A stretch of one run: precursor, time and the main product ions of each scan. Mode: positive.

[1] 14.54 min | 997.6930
997.7004 / 100
795.9168 / 7
445.1176 / 7
934.6251 / 7
990.1413 / 6
708.4571 / 6
749.9953 / 5
503.4406 / 5
725.5295 / 5
957.5379 / 5

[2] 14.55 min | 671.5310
409.2692 / 100
389.2534 / 82
637.3519 / 66
133.0888 / 60
177.1217 / 58
651.6755 / 58
603.1454 / 51
428.2828 / 48
562.3608 / 48
383.1940 / 43
612.4167 / 42
59.0515 / 40
85.1017 / 38
363.1132 / 38
453.5258 / 38
524.8387 / 38
517.4141 / 37
639.4225 / 37
252.1619 / 35
460.7983 / 35
549.6418 / 34
173.1187 / 31

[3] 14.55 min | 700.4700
461.2923 / 100
673.4292 / 100
593.4065 / 93
151.0909 / 82
519.3328 / 82
393.9796 / 78
672.7865 / 73
673.0969 / 73
497.3171 / 64
460.2797 / 62
398.1106 / 60
667.4622 / 60
313.1961 / 56
472.3145 / 56
149.1131 / 51
700.4685 / 51
336.2060 / 44
355.0723 / 44
374.2272 / 44
402.2326 / 44
576.0576 / 44
665.4539 / 44

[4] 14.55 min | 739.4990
475.4642 / 100
656.9556 / 97
676.6641 / 95
117.0956 / 84
157.1043 / 81
335.2351 / 81
467.3111 / 81
225.1426 / 68
438.3179 / 62
524.4425 / 59
118.0971 / 57
698.9662 / 57
341.3413 / 54
115.0714 / 51
179.1337 / 49
538.4530 / 49
563.3913 / 49

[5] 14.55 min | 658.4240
491.2824 / 100
371.2261 / 89
89.0566 / 46
205.1094 / 46
577.3793 / 46
376.3238 / 44
133.0891 / 41
495.4040 / 39
652.4333 / 39
251.1295 / 37
283.2639 / 37
560.2874 / 33
619.9300 / 33

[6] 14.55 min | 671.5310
164.0902 / 100
223.1445 / 82
533.8488 / 66
409.7735 / 48
643.8093 / 46
647.4276 / 46
186.1211 / 45
446.2784 / 45
431.2884 / 41
353.2151 / 39
403.3529 / 37
588.4357 / 37
561.9247 / 36
564.3912 / 36
381.7554 / 34
461.7199 / 34
622.0728 / 34
529.1501 / 32

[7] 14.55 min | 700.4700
700.4750 / 100
573.3588 / 50
222.1486 / 45
601.5117 / 43
679.4463 / 43
673.1149 / 39
345.7004 / 33
403.2442 / 32
635.9221 / 32
133.0898 / 30
478.9711 / 30
459.2719 / 29
503.3144 / 29
505.3250 / 29
273.1716 / 27
291.1646 / 27
425.3223 / 27
518.5282 / 27

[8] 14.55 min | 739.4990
273.1876 / 100
283.0229 / 70
343.3309 / 55
369.2584 / 42
223.8108 / 39
392.2472 / 39
243.1734 / 35
559.3864 / 34
626.4984 / 31
617.5361 / 29
584.8594 / 27
301.0663 / 26
355.1814 / 26
453.8002 / 26
540.4292 / 26
389.2434 / 25
537.3411 / 25
683.3226 / 25
195.0195 / 23
445.2887 / 23
449.9637 / 23
567.8063 / 23

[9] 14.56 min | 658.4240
265.1680 / 100
459.2714 / 97
133.0912 / 90
415.2641 / 79
636.0547 / 79
97.1009 / 72
414.1364 / 72
251.1541 / 69
391.2878 / 69
459.2874 / 69
89.0578 / 62
614.5723 / 62

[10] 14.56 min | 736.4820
90.0607 / 100
256.2395 / 83
708.5871 / 83
505.6974 / 79
477.3119 / 76
618.4459 / 76
297.2762 / 69
594.8795 / 69
700.4932 / 69
695.4797 / 66
319.0604 / 62
341.1530 / 62
439.2734 / 62
646.5500 / 62
692.4668 / 62

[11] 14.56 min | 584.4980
133.0889 / 100
300.2907 / 87
437.3513 / 61
292.2050 / 50
445.3592 / 44
543.4161 / 44
69.0479 / 42
177.1165 / 40
344.3226 / 39
390.2551 / 39
511.3540 / 37
550.4399 / 35
566.5546 / 35
495.2735 / 34
133.0796 / 32
584.4935 / 32
254.2824 / 31
90.0633 / 29
109.0986 / 29
302.2525 / 29
427.2218 / 29
566.5263 / 29

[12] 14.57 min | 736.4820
736.4822 / 100
707.7924 / 10
468.3375 / 9
545.3586 / 9
564.8157 / 7
680.4243 / 6
563.4011 / 6
549.3284 / 5
520.0250 / 5
569.2967 / 5
610.4255 / 5
255.2275 / 4
393.2751 / 4
598.4556 / 4
608.7358 / 4
649.2864 / 4
370.2584 / 4
381.2921 / 4
651.4476 / 4
235.1579 / 4
717.4801 / 4

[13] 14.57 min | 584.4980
110.1074 / 100
584.4899 / 98
233.1777 / 92
254.2537 / 71
566.5468 / 60
353.8706 / 58
241.2173 / 56
544.4868 / 54
223.1705 / 52
133.0789 / 48
556.3989 / 44
488.3210 / 42
539.4478 / 42
301.2135 / 40
239.0560 / 37
371.2342 / 37
542.4961 / 37
560.2457 / 37

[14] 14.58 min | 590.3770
467.6758 / 100
83.0893 / 48
272.1215 / 46
523.3849 / 43
362.8210 / 40
504.5076 / 33
550.3810 / 32
581.6279 / 32
507.0462 / 29

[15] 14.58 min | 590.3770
273.0739 / 100
579.4232 / 74
151.0988 / 70
515.3380 / 62
549.4371 / 55
207.0994 / 43
409.0627 / 43
549.5596 / 38
189.0927 / 36
588.6256 / 36
111.1238 / 34
117.0854 / 34

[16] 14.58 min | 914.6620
914.6637 / 100
304.1950 / 14
505.3323 / 13
302.2152 / 11
294.6796 / 11
477.3973 / 11
874.0914 / 11
293.2068 / 10
873.6085 / 9
621.8848 / 8
283.3210 / 8
265.1660 / 7
847.6544 / 7
697.0906 / 7
730.5889 / 7
331.2339 / 7
117.0953 / 6
332.7263 / 6
291.2320 / 6
637.4451 / 6
177.1203 / 6
497.3983 / 6

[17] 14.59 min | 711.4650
711.4619 / 100
692.4666 / 17
227.1387 / 7
701.4720 / 7
365.2390 / 7
98.1053 / 6
670.5248 / 6
679.7495 / 6
698.8715 / 6
651.5363 / 6
674.5105 / 6
339.9380 / 6
173.1283 / 5
245.1091 / 5
291.2117 / 5
559.3588 / 5

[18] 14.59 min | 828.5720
828.5763 / 100
519.0930 / 31
757.0564 / 31
541.4669 / 27
760.4792 / 25
232.9210 / 23
526.3264 / 23
181.0859 / 19
789.5370 / 19
610.7128 / 15
221.0889 / 15
742.9747 / 15
519.4861 / 14
808.5432 / 13

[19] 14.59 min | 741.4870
129.0600 / 100
697.6296 / 97
700.4239 / 94
679.5693 / 78
443.3007 / 72
566.3429 / 72
512.2205 / 66
555.4404 / 66
501.4875 / 62
425.2715 / 59
684.1732 / 59
442.3003 / 56
485.9125 / 56
504.9074 / 56
580.3128 / 56

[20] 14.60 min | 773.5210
773.5129 / 100
496.3306 / 16
505.0168 / 13
671.5994 / 11
529.3068 / 11
737.5178 / 11
517.3965 / 10
531.4208 / 10
259.1476 / 9
751.7953 / 9
387.2237 / 8
387.2539 / 8
679.4733 / 8
405.2315 / 8
469.2816 / 8
560.4150 / 8
688.4402 / 8
713.5962 / 8
199.1633 / 8

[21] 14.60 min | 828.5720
607.3996 / 100
721.4752 / 92
572.2582 / 86
475.9126 / 81
565.1309 / 76
615.4689 / 73
711.8337 / 73
541.7263 / 65
638.4267 / 62
784.6060 / 62
531.3688 / 59
305.1401 / 54
597.4622 / 54
218.1498 / 51
789.0121 / 51
791.6057 / 51
438.9818 / 49
554.3400 / 49
756.5845 / 49
784.6483 / 49

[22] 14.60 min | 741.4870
741.4830 / 100
521.4042 / 13
247.1677 / 13
638.6454 / 13
434.2346 / 7
627.4940 / 6
195.0100 / 6
117.0854 / 5
201.0445 / 5
233.0751 / 5
275.0857 / 5
355.9755 / 5
528.5574 / 5
714.4329 / 5
726.1359 / 5

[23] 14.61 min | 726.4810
726.4797 / 100
685.4565 / 98
686.4415 / 30
424.2684 / 24
633.8779 / 19
214.1498 / 16
449.3955 / 15
634.7257 / 15
374.2924 / 14
336.2734 / 13
569.3282 / 13
262.1794 / 12
666.5212 / 12
724.9655 / 12
276.1953 / 11
281.1155 / 11
312.3014 / 11
685.4175 / 11

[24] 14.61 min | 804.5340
804.5369 / 100
686.9791 / 11
553.2666 / 9
522.4034 / 8
760.7396 / 8
157.1228 / 6
177.1140 / 6
796.5740 / 6
319.1539 / 6
630.6500 / 6
205.8009 / 6
301.6967 / 6
692.1312 / 6
236.1609 / 6
325.1342 / 6
635.1837 / 6
248.1611 / 5
769.5911 / 5

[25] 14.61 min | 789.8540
789.8634 / 100
199.1469 / 10
117.0999 / 9
255.0631 / 8
591.3686 / 8
695.7311 / 7
772.5860 / 7
520.2380 / 6
465.3040 / 6
372.2604 / 6

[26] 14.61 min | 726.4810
685.4503 / 100
686.4370 / 32
374.2999 / 22
692.3597 / 18
374.3257 / 17
582.3252 / 17
244.1640 / 16
407.3421 / 16
456.3496 / 16
547.4314 / 16
557.4016 / 15
685.4208 / 15
673.0983 / 14
283.1840 / 13
376.3152 / 13
390.7626 / 12
186.1231 / 12
321.2446 / 12
555.8536 / 12
686.9823 / 12

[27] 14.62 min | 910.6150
910.6120 / 100
633.4769 / 10
224.1709 / 8
513.4023 / 7
740.9738 / 7
900.4640 / 7
902.6306 / 7
667.1295 / 6
234.1819 / 6
175.0181 / 6
662.0351 / 5
173.1173 / 5
704.1936 / 5
734.4332 / 5
747.7221 / 5
758.7622 / 5
760.9335 / 5
813.3652 / 5
262.1861 / 5
386.7957 / 5
676.0066 / 5
299.7304 / 4

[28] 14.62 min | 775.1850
775.1805 / 100
609.4053 / 12
235.1716 / 11
628.4240 / 7
322.2322 / 5
387.2206 / 5
712.6376 / 5
713.5007 / 5
720.5173 / 5
734.9722 / 5
239.1320 / 5
437.3509 / 5
748.7409 / 5
645.4979 / 4
373.1273 / 4
370.3780 / 4
498.4500 / 4
718.7878 / 4
730.4988 / 4
377.3246 / 3
585.0507 / 3

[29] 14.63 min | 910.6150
910.6099 / 100
737.1434 / 12
175.1397 / 9
884.0962 / 9
701.8083 / 8
659.5137 / 8
233.1819 / 6
99.0772 / 6
193.0113 / 5
596.4531 / 5
800.3841 / 5
191.0073 / 5
894.4863 / 4
313.1831 / 4
787.0646 / 4
835.8121 / 4
908.7711 / 4
225.1586 / 4
336.2818 / 4
362.7852 / 4
660.9127 / 4
656.3885 / 3

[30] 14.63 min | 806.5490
806.5424 / 100
591.8842 / 25
744.6774 / 8
688.1180 / 8
804.3289 / 7
768.0749 / 6
646.1046 / 6
320.0162 / 5
570.3603 / 5
575.3519 / 5

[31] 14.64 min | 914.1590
914.1529 / 100
852.6699 / 25
244.1722 / 19
235.1686 / 17
273.1897 / 13
175.1302 / 13
853.0962 / 12
176.1309 / 12
609.7630 / 10
761.9745 / 10
551.1494 / 9
621.4236 / 9
853.6122 / 9
178.1233 / 8
619.3929 / 8
873.6117 / 8
186.1300 / 8
101.0985 / 7
215.1369 / 7
244.1556 / 7
410.1815 / 7
534.8689 / 7

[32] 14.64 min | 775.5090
548.8145 / 100
177.1156 / 62
734.9228 / 57
757.1876 / 51
175.0289 / 45
456.8221 / 45
566.5249 / 45
447.1841 / 43
185.1568 / 38
644.4362 / 38
730.9588 / 38

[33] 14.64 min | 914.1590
914.1580 / 100
448.3207 / 37
215.1469 / 26
505.3432 / 19
331.7263 / 16
911.6688 / 11
178.1031 / 11
243.1625 / 11
525.3613 / 11
857.5687 / 10
726.8148 / 9
303.2173 / 9
81.0744 / 8
476.8492 / 8
691.3606 / 8
81.0311 / 8
177.1227 / 8
294.7101 / 8
331.2227 / 8
590.4573 / 8
207.1246 / 7
233.1779 / 7

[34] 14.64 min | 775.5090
771.1250 / 100
598.6521 / 79
661.4648 / 49
617.4547 / 37
737.5875 / 35
197.1826 / 33
691.5354 / 33
101.0580 / 32
507.3878 / 32
695.6059 / 32
195.0671 / 30
704.4764 / 30
735.3867 / 30
370.1863 / 29
456.3340 / 29
628.6409 / 29
717.6519 / 29
732.3569 / 29
747.4015 / 29
772.8295 / 29

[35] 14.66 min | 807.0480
807.0552 / 100
666.4705 / 16
513.3135 / 12
508.2009 / 9
525.3337 / 8
538.4910 / 6
644.0795 / 6
436.2483 / 6
791.5000 / 6
796.8414 / 5
740.4907 / 5
667.4418 / 5
724.9600 / 5
81.0691 / 4
750.5148 / 4
768.5131 / 4
780.4626 / 4

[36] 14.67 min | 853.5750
853.5746 / 100
825.6039 / 15
829.4619 / 11
708.4010 / 11
447.3129 / 9
464.3073 / 9
703.2549 / 9
615.9366 / 8
556.0787 / 7
750.8148 / 7
710.8141 / 7
821.0386 / 7
812.9825 / 7
357.0714 / 6
609.4113 / 6
571.4135 / 6
599.1738 / 6
659.1443 / 6
721.2795 / 6
116.1089 / 5
638.4357 / 5
665.2033 / 5

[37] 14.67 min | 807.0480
807.0516 / 100
727.4973 / 6
571.5654 / 4
453.7969 / 4
709.4780 / 4
776.7335 / 3
368.7654 / 3
670.4227 / 3
542.7505 / 3
609.3947 / 3
287.1253 / 3
666.4739 / 3
286.2628 / 2
503.3044 / 2
345.1857 / 2
693.3322 / 2
801.7429 / 2

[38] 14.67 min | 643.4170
287.0313 / 100
586.0661 / 72
133.0914 / 70
547.3669 / 70
166.0921 / 68
423.9089 / 64
580.4040 / 60
577.3655 / 53
459.2680 / 51
639.8820 / 47
311.1082 / 45
415.2419 / 45
595.4601 / 43
365.1883 / 38

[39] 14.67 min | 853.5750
853.5776 / 100
620.6855 / 8
362.2569 / 8
793.5072 / 7
83.0918 / 5
453.1559 / 4
660.9017 / 3
735.6583 / 3
781.6932 / 3
719.5073 / 3
817.5876 / 3
437.3572 / 3
649.3834 / 3
825.5654 / 3

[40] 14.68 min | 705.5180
705.5117 / 100
395.2596 / 16
531.4245 / 15
538.3230 / 12
449.8981 / 12
678.4620 / 12
311.6815 / 11
517.8335 / 11
647.4891 / 10
521.2365 / 10
532.4931 / 10
597.3964 / 9
409.7645 / 8
658.0872 / 8
505.3308 / 8
621.5477 / 8
664.9290 / 7

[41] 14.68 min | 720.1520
609.7408 / 100
625.5430 / 80
172.1114 / 71
667.4285 / 71
682.5919 / 63
521.3484 / 59
497.2970 / 54
115.0729 / 51
526.9703 / 51
658.1142 / 51
554.8539 / 49
716.9093 / 49
367.8923 / 46
388.2431 / 46
521.1641 / 46
639.6060 / 46
678.4377 / 46
693.4417 / 46
461.7786 / 44
693.4614 / 44
718.3319 / 44

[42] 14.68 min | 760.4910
669.4645 / 100
355.0750 / 80
746.8031 / 47
252.1631 / 45
437.2379 / 41
372.1035 / 38
369.2591 / 35
117.0906 / 32
503.1171 / 32
643.5579 / 31
281.0432 / 29
491.0327 / 29
619.4236 / 29
716.4666 / 29
727.5200 / 29
737.5921 / 28
357.0721 / 26
675.5220 / 26
222.1325 / 24
234.1216 / 24
245.2227 / 24
615.5028 / 24

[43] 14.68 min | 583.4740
419.2245 / 100
538.2952 / 67
133.0879 / 49
555.3577 / 49
110.0992 / 41
542.4872 / 41
219.1209 / 39
371.2315 / 39
498.1494 / 39
116.9925 / 37
177.1185 / 37

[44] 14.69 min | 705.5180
644.1253 / 100
273.1998 / 82
688.5930 / 69
589.3887 / 51
189.1638 / 49
668.5414 / 44
453.7952 / 43
545.4549 / 41
410.2491 / 39
57.0386 / 38
590.3772 / 36
663.9529 / 36
677.4157 / 36
309.2345 / 34
545.3065 / 34
546.4361 / 34
632.3791 / 34
663.4543 / 34

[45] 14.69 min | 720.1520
515.2167 / 100
692.4525 / 85
236.1344 / 70
374.2287 / 67
481.2952 / 54
563.3150 / 50
219.0717 / 48
577.3459 / 46
613.3986 / 44
407.2810 / 43
302.2051 / 41
660.9032 / 41
198.9949 / 39
520.3220 / 39
241.0112 / 37
461.2363 / 35
619.3766 / 35
203.0589 / 33
488.8063 / 33
595.4894 / 33

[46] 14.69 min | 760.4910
760.4993 / 100
281.0503 / 24
371.1045 / 20
102.0653 / 18
459.3020 / 12
542.3069 / 11
431.0876 / 11
596.7318 / 10
697.5613 / 10
676.4652 / 9
139.9139 / 9
175.1336 / 9
526.4503 / 9
588.5249 / 9
95.0869 / 8
213.0154 / 8
382.6939 / 8
428.4091 / 8
547.3036 / 8
714.4380 / 8
725.4171 / 8
339.2886 / 8

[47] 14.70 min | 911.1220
282.2210 / 100
157.1276 / 48
764.4069 / 47
865.6536 / 46
883.4962 / 43
613.2706 / 35
407.3128 / 33
825.4775 / 32
371.1115 / 30
233.1709 / 29
335.0518 / 28
145.1302 / 27
314.2478 / 25
407.2986 / 25
447.1235 / 25
585.4156 / 25
618.0249 / 25
275.1772 / 24
600.9453 / 24
706.5303 / 24
890.5853 / 24
79.0845 / 23

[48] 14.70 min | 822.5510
822.5610 / 100
814.8859 / 11
317.1475 / 10
187.1191 / 8
175.1439 / 7
444.1706 / 7
738.4664 / 6
465.9832 / 6
494.2460 / 5
215.1348 / 5
740.5069 / 5
195.0985 / 5
449.2610 / 4
706.7932 / 4
754.4998 / 4
759.5325 / 4

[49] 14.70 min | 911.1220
911.1177 / 100
688.5789 / 9
304.7387 / 8
175.1427 / 6
303.2249 / 6
520.9689 / 5
587.4781 / 5
750.0739 / 5
117.0996 / 5
233.1853 / 4
295.1539 / 4
331.2437 / 4
818.6385 / 4
907.6915 / 4
157.1356 / 4
175.1282 / 4
445.1290 / 4
447.3014 / 4
468.9004 / 4
595.3544 / 4
291.2011 / 4
361.9866 / 4

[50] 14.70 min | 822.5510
822.5413 / 100
799.5286 / 27
782.9763 / 22
239.9549 / 21
759.6559 / 21
117.0931 / 19
117.0876 / 18
672.4363 / 18
81.0727 / 17
243.9506 / 17
297.2794 / 17
347.2487 / 17
657.4326 / 17
748.4061 / 17
761.5221 / 16
778.4604 / 13
494.2920 / 12
544.4769 / 12
808.7527 / 12

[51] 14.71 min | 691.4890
435.2609 / 100
632.0228 / 75
470.9769 / 69
115.0830 / 66
463.3048 / 62
589.4620 / 59
291.8487 / 46
527.3337 / 46
435.2775 / 43
523.4752 / 43
675.4742 / 43
231.0350 / 41
441.3298 / 40
506.8511 / 38
443.1496 / 37
557.1301 / 37
517.7460 / 34
649.6945 / 34
403.4272 / 32
610.9657 / 32
169.0430 / 31
245.1534 / 31

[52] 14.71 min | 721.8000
291.2309 / 100
532.9866 / 46
538.4500 / 35
258.1007 / 24
701.7902 / 24
59.0501 / 23
485.9457 / 23
655.3632 / 21
364.3047 / 17
707.8589 / 17
610.4373 / 15
681.4670 / 15
407.3485 / 14
477.6943 / 14
506.9816 / 14

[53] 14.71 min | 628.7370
554.3737 / 100
609.7441 / 55
609.4029 / 48
609.4265 / 45
117.0974 / 33
548.2219 / 31
329.2113 / 28
294.1967 / 27
490.8824 / 23
573.8784 / 23
89.0601 / 19
265.1660 / 19
415.2566 / 19
184.9907 / 18
99.0779 / 17
271.2127 / 17
404.6909 / 17
555.7830 / 17
610.0664 / 17

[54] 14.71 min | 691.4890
435.2730 / 100
545.4454 / 81
169.0506 / 49
656.4265 / 49
498.3385 / 48
517.0543 / 48
117.0971 / 47
348.9127 / 43
464.3127 / 39
523.4681 / 34
228.8165 / 31
387.6596 / 26
654.5553 / 26
545.4722 / 25
504.3287 / 25
339.1396 / 24
369.2137 / 24
621.5592 / 24
526.5023 / 22
546.4641 / 22
634.5157 / 22
309.2417 / 20

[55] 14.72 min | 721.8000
721.8089 / 100
687.3053 / 11
133.0834 / 8
640.6001 / 5
299.2414 / 5
241.2017 / 4
351.2166 / 4
245.1728 / 4
412.0201 / 4
241.2141 / 3
399.3818 / 3
649.2582 / 3
298.1923 / 3
442.9218 / 3
317.2000 / 3
357.1314 / 3
607.2449 / 3
671.3898 / 3
693.4685 / 3
167.0710 / 3
115.0692 / 3
489.3435 / 3

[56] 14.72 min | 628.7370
594.3831 / 100
609.7520 / 76
322.2003 / 67
544.4932 / 67
98.0980 / 64
373.2860 / 64
545.4719 / 62
426.8217 / 51
584.2740 / 47
167.0787 / 44
181.0795 / 44
309.3259 / 44
413.0096 / 44
481.3221 / 44
588.4431 / 44
400.0790 / 42
149.1331 / 40
179.1428 / 40
570.5167 / 40

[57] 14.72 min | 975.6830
726.1685 / 100
477.8356 / 98
957.5032 / 84
151.0535 / 77
478.2251 / 77
968.0862 / 72
203.0322 / 65
913.0691 / 58
930.6533 / 53
335.1116 / 51
689.7147 / 49
789.0349 / 49
292.8686 / 47
721.5751 / 47
966.6342 / 44

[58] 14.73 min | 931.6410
931.6376 / 100
475.3679 / 19
911.6570 / 14
903.1245 / 10
575.3035 / 10
117.0933 / 8
467.3961 / 8
413.0654 / 6
903.1507 / 6
685.5437 / 5
582.3766 / 5
902.6364 / 5
465.2086 / 4
775.8577 / 4
858.6834 / 4
902.6105 / 4
755.4407 / 4
201.9603 / 4
645.2986 / 4
890.0645 / 4

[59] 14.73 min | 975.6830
975.6806 / 100
792.4552 / 10
562.3618 / 9
938.7744 / 7
844.1898 / 4
810.5305 / 4
593.6484 / 4
807.0563 / 4
857.1904 / 4
894.9261 / 4
125.0865 / 3
629.8931 / 3
800.2025 / 3

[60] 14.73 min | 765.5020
765.5073 / 100
516.3406 / 18
157.1018 / 17
748.6122 / 16
744.4734 / 15
427.2823 / 13
442.1008 / 13
748.4591 / 13
357.0706 / 13
658.4195 / 13
671.6761 / 12
564.3337 / 11
693.5762 / 11

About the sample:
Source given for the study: cover crops
Preparation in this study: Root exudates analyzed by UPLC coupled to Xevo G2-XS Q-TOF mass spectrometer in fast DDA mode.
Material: root exudate
Title: CoverCrop RootExudates LCMS/MS DDA
MassIVE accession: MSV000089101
